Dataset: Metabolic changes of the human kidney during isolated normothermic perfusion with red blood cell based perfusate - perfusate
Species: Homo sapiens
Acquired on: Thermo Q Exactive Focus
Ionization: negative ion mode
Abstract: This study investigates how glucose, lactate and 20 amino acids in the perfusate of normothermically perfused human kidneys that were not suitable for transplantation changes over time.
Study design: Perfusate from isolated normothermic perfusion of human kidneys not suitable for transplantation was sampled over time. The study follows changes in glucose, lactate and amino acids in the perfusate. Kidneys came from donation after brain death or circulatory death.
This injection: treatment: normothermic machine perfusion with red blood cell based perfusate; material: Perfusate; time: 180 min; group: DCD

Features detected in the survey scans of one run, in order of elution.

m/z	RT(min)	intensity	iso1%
652.896	12.56	1.1e5	-
282.957	12.56	9.5e4	-
466.934	12.56	8.0e4	-
340.990	12.56	7.9e4	-
141.904	12.56	7.6e4	-
226.028	12.56	7.2e4	-
118.969	12.56	6.5e4	-
307.002	12.56	6.2e4	-
380.877	12.56	5.4e4	-
98.980	12.56	5.1e4	-
330.989	12.56	1.4e5	-
436.968	12.56	1.1e5	-
157.087	12.56	1.0e5	-
428.932	12.56	1.0e5	-
412.992	12.56	9.7e4	-
522.830	12.56	9.2e4	-
137.036	12.56	9.2e4	-
237.036	12.56	9.1e4	-
449.940	12.56	6.6e4	-
696.986	12.56	6.0e4	-
596.846	12.56	5.2e4	-
76.970	12.57	1.3e5	-
84.991	12.57	1.3e5	-
181.072	12.57	7.7e4	-
141.975	12.57	6.3e4	-
131.071	12.57	4.7e4	-
232.924	12.57	4.4e4	-
650.916	12.57	1.9e5	-
614.090	12.57	1.7e5	-
448.950	12.57	1.5e5	-
130.087	12.57	1.1e5	-
670.011	12.57	1.1e5	-
576.972	12.57	8.9e4	-
127.996	12.57	8.2e4	-
298.905	12.57	6.9e4	-
489.952	12.57	6.5e4	-
317.976	12.57	5.6e4	-
99.032	12.57	3.8e4	-
465.933	12.58	2.2e5	-
451.889	12.58	1.8e5	-
516.951	12.58	1.6e5	-
462.880	12.58	1.6e5	-
738.996	12.58	1.3e5	-
525.954	12.58	1.2e5	-
314.969	12.58	1.1e5	-
389.005	12.58	1.1e5	-
544.883	12.58	9.5e4	-
76.979	12.58	9.3e4	-
585.884	12.58	8.0e4	-
466.909	12.58	7.9e4	-
451.984	12.58	6.6e4	-
119.000	12.58	6.5e4	-
378.926	12.58	5.5e4	-
393.918	12.58	1.1e5	-
287.977	12.58	1.1e5	-
159.939	12.58	1.1e5	-
415.964	12.58	8.9e4	-
315.041	12.58	6.6e4	-
435.909	12.58	6.3e4	-
422.969	12.58	6.2e4	-
430.849	12.58	5.8e4	-
337.925	12.58	5.0e4	-
144.024	12.59	2.1e5	-
80.012	12.59	2.0e5	-
173.957	12.59	1.8e5	-
553.011	12.59	1.7e5	-
501.932	12.59	7.7e4	-
82.003	12.59	2.3e5	-
114.934	12.59	2.1e5	-
140.982	12.59	1.6e5	-
456.964	12.59	1.5e5	-
434.919	12.59	1.3e5	-
444.901	12.59	8.8e4	-
354.925	12.59	8.6e4	-
556.944	12.59	7.0e4	-
272.883	12.59	6.4e4	-
311.168	12.59	4.4e4	-
96.976	12.60	2.3e5	-
265.017	12.60	1.4e5	-
96.977	12.60	9.9e4	-
369.980	12.60	9.3e4	-
575.997	12.60	8.5e4	-
239.017	12.60	7.3e4	-
141.052	12.60	1.5e5	-
223.108	12.60	1.0e5	-
197.012	12.60	9.8e4	-
142.245	12.60	8.4e4	-
471.034	12.60	7.7e4	-
452.080	12.60	7.1e4	-
97.026	12.60	5.8e4	-
503.882	12.61	1.1e5	-
279.065	12.61	5.2e4	-
113.993	12.61	4.7e4	-
159.102	12.61	1.1e5	-
169.012	12.61	9.3e4	-
139.804	12.61	7.1e4	-
76.979	12.61	6.3e4	-
311.086	12.61	6.1e4	-
317.976	12.61	5.3e4	-
248.997	12.62	2.1e5	-
